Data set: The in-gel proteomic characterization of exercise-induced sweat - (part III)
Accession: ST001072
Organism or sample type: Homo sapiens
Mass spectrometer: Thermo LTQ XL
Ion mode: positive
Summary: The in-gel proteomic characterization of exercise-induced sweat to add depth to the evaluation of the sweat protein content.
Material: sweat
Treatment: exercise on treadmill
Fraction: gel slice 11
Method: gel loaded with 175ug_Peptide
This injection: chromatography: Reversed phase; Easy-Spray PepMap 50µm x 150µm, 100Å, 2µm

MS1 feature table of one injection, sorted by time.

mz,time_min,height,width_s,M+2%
442.230,47.21,6.0e3,86,-
1108.379,47.37,7.0e3,38,-
1332.199,47.53,6.8e3,76,-
761.358,47.53,6.7e3,105,-
1175.368,47.53,5.2e3,56,-
1114.980,47.53,5.0e3,77,-
1135.586,47.69,6.1e3,86,-
801.491,47.69,5.6e3,124,-
1031.556,47.69,5.6e3,76,-
999.538,47.69,4.8e3,76,-
1392.228,47.84,5.4e3,86,-
959.504,48.00,6.9e3,67,-
1396.221,48.00,6.9e3,115,-
1168.112,48.47,6.9e3,105,-
644.279,48.47,3.6e3,77,-
1219.948,48.64,5.0e3,49,-
1183.615,48.64,4.8e3,58,-
1092.324,48.80,6.1e3,58,-
1591.094,49.12,4.1e3,92,-
1202.123,49.28,5.8e3,129,-
1428.632,49.44,3.5e3,57,-
1243.645,49.60,6.4e3,80,-
930.654,49.91,4.0e3,59,-
1064.354,50.07,3.7e3,40,-
1201.146,50.07,3.0e3,35,-
1424.382,50.15,5.3e3,26,-
1205.123,50.15,3.9e3,62,-
1580.424,50.50,3.6e3,46,-
1147.099,50.50,3.2e3,31,-
430.088,50.50,2.4e3,38,-
1208.633,50.67,3.8e3,50,-
1786.736,50.67,2.6e3,45,-
1578.649,50.76,3.5e3,44,-
1593.647,50.76,3.3e3,29,-
1586.651,50.78,4.7e3,36,-
1109.578,50.87,4.9e3,31,-
1595.091,50.87,4.1e3,22,-
1584.424,50.87,3.6e3,65,-
1110.378,50.87,3.3e3,23,-
1588.319,50.93,5.2e3,56,-
1057.027,50.93,2.4e3,22,-
1586.428,51.03,5.0e3,39,-
1143.597,51.09,3.6e3,43,-
930.318,51.13,2.7e3,16,-
1578.733,51.15,5.6e3,18,-
1113.985,51.21,5.3e3,12,-
1585.093,51.21,3.7e3,38,-
458.188,51.21,1.9e3,31,-
1110.178,51.30,4.9e3,34,-
1586.316,51.30,4.8e3,77,-
1210.288,51.30,3.7e3,53,-
1144.580,51.30,2.4e3,26,-
1119.583,51.36,2.9e3,30,-
430.088,51.36,2.0e3,28,-
1582.205,51.43,4.7e3,25,-
871.432,51.43,2.5e3,16,-
850.443,51.48,2.8e3,34,-
1588.205,51.54,4.6e3,51,-
1594.647,51.54,4.2e3,30,-
361.026,51.54,3.9e3,115,-
1622.372,51.54,2.9e3,36,-
1121.570,51.54,2.9e3,54,-
1582.535,51.62,3.7e3,36,-
1594.211,51.62,2.8e3,26,-
1521.790,51.62,2.8e3,28,-
682.864,51.62,2.2e3,39,-
1159.047,51.70,5.2e3,19,-
1008.546,51.81,3.7e3,47,-
1580.082,51.89,2.6e3,19,-
1579.337,51.92,4.0e3,27,-
641.025,51.92,3.9e3,67,-
1584.645,51.94,4.0e3,34,-
930.320,51.94,3.5e3,34,-
367.993,51.94,2.7e3,53,-
1017.045,51.94,2.5e3,6,-
930.152,51.97,2.4e3,27,-
1582.311,52.00,6.2e3,31,-
1588.098,52.00,2.6e3,20,-
1585.205,52.02,4.8e3,16,-
1591.871,52.02,4.2e3,37,-
927.985,52.02,2.8e3,21,-
360.029,52.05,4.9e3,233,-
351.176,52.17,4.6e3,55,-
409.220,52.17,3.0e3,45,-
1009.047,52.17,1.9e3,19,-
1046.569,52.26,3.2e3,17,-
1590.316,52.28,4.5e3,34,-
1112.379,52.28,3.8e3,24,-
1118.982,52.28,3.1e3,14,-
418.113,52.28,3.0e3,14,-
358.066,52.28,1.9e3,19,-
1586.652,52.30,5.0e3,20,-
1699.704,52.30,3.0e3,15,-
1589.876,52.34,2.5e3,15,-
1580.095,52.34,2.4e3,18,-
430.088,52.37,2.4e3,32,-
1578.086,52.37,2.1e3,19,-
1588.208,52.45,4.8e3,15,-
1593.322,52.45,4.6e3,13,-
1017.044,52.45,2.6e3,40,-
1143.097,52.48,2.4e3,19,-
413.267,52.61,4.2e3,45,-
1590.649,52.65,2.9e3,19,-
1622.034,52.68,4.5e3,12,-
416.037,52.68,2.6e3,35,-
883.372,52.69,5.1e3,23,-
1111.337,52.69,2.9e3,6,-
1588.318,52.72,5.3e3,16,-
357.067,52.72,4.5e3,34,-
1585.866,52.72,2.2e3,12,-
1110.582,52.72,2.2e3,12,-
933.486,52.72,2.1e3,20,-
1586.758,52.72,2.1e3,17,-
1584.096,52.81,4.6e3,8,-
1115.581,52.92,3.5e3,13,-
441.210,52.92,2.7e3,13,-
370.883,52.92,2.6e3,21,-
1586.088,52.96,4.3e3,14,-
1621.704,52.98,3.2e3,13,-
1113.783,52.98,2.5e3,14,-
445.256,52.98,2.1e3,29,-
1583.534,53.00,4.9e3,15,-
1279.914,53.07,2.1e3,15,-
413.267,53.13,2.9e3,36,-
1593.650,53.13,2.5e3,14,-
437.215,53.13,2.4e3,13,-
927.821,53.15,3.1e3,11,-
1112.381,53.15,2.8e3,10,-
387.253,53.18,4.3e3,23,-
361.026,53.20,3.4e3,71,-
409.220,53.20,2.3e3,13,-
369.243,53.23,5.4e3,18,-
932.481,53.23,3.7e3,120,-
1177.584,53.23,3.7e3,16,-
1588.094,53.23,2.7e3,8,-
1590.983,53.23,2.4e3,8,-
449.228,53.25,2.3e3,10,-
1586.650,53.29,4.0e3,20,-
1144.246,53.29,2.5e3,13,-
405.264,53.31,4.7e3,15,-
883.372,53.34,5.5e3,13,-
1583.433,53.34,4.8e3,14,-
1589.877,53.34,4.4e3,7,-
1589.985,53.37,3.1e3,15,-
1113.584,53.41,5.7e3,15,-
1115.581,53.43,3.7e3,40,-
1121.569,53.43,2.4e3,11,-
1521.820,53.56,2.7e3,13,-
1584.765,53.56,2.2e3,17,-
441.210,53.62,5.8e3,12,-
1638.491,53.62,4.6e3,19,-
1587.985,53.80,3.6e3,22,-
367.993,53.80,2.5e3,36,-
1586.539,53.91,5.3e3,54,-
1578.759,53.91,3.7e3,32,-
437.215,53.91,3.5e3,27,-
1111.087,53.91,3.2e3,27,-
1701.409,53.91,3.1e3,30,-
353.230,53.91,3.0e3,19,-
1120.565,53.99,5.6e3,20,-
664.342,53.99,3.4e3,54,-
1584.769,53.99,3.3e3,17,-
1589.985,53.99,3.1e3,27,-
503.108,54.01,4.0e3,336,-
1177.587,54.01,3.6e3,18,-
367.210,54.01,2.7e3,43,-
1045.565,54.04,4.5e3,113,-
1304.901,54.04,3.7e3,12,-
1116.783,54.08,3.8e3,42,-
1588.204,54.11,3.9e3,32,-
1116.985,54.16,3.3e3,22,-
1590.098,54.20,3.9e3,19,-
1593.125,54.20,3.5e3,11,-
370.883,54.20,2.6e3,36,-
1638.739,54.27,3.3e3,13,-
427.246,54.29,2.8e3,10,-
1116.783,54.29,2.4e3,10,-
1693.110,54.31,4.7e3,11,-
1120.564,54.31,3.2e3,48,-
1689.810,54.37,3.9e3,10,-
1690.909,54.39,4.8e3,9,-
1585.311,54.39,3.7e3,8,-
1113.582,54.41,6.8e3,6,-
1700.506,54.41,2.6e3,16,-
682.895,54.43,2.6e3,17,-
590.326,54.43,2.1e3,14,-
402.964,54.46,1.7e3,12,-
664.342,54.48,3.7e3,14,-
1589.991,54.50,4.6e3,8,-
992.526,54.50,2.3e3,20,-
437.215,54.57,2.9e3,29,-
1589.873,54.59,4.0e3,14,-
1692.907,54.59,3.2e3,17,-
865.385,54.78,6.8e3,34,-
1137.050,54.78,5.7e3,25,-
1528.730,54.78,5.6e3,41,-
1195.598,54.94,4.8e3,38,-
1588.317,55.05,4.3e3,36,-
1113.982,55.05,4.1e3,37,-
1142.057,55.11,6.9e3,47,-
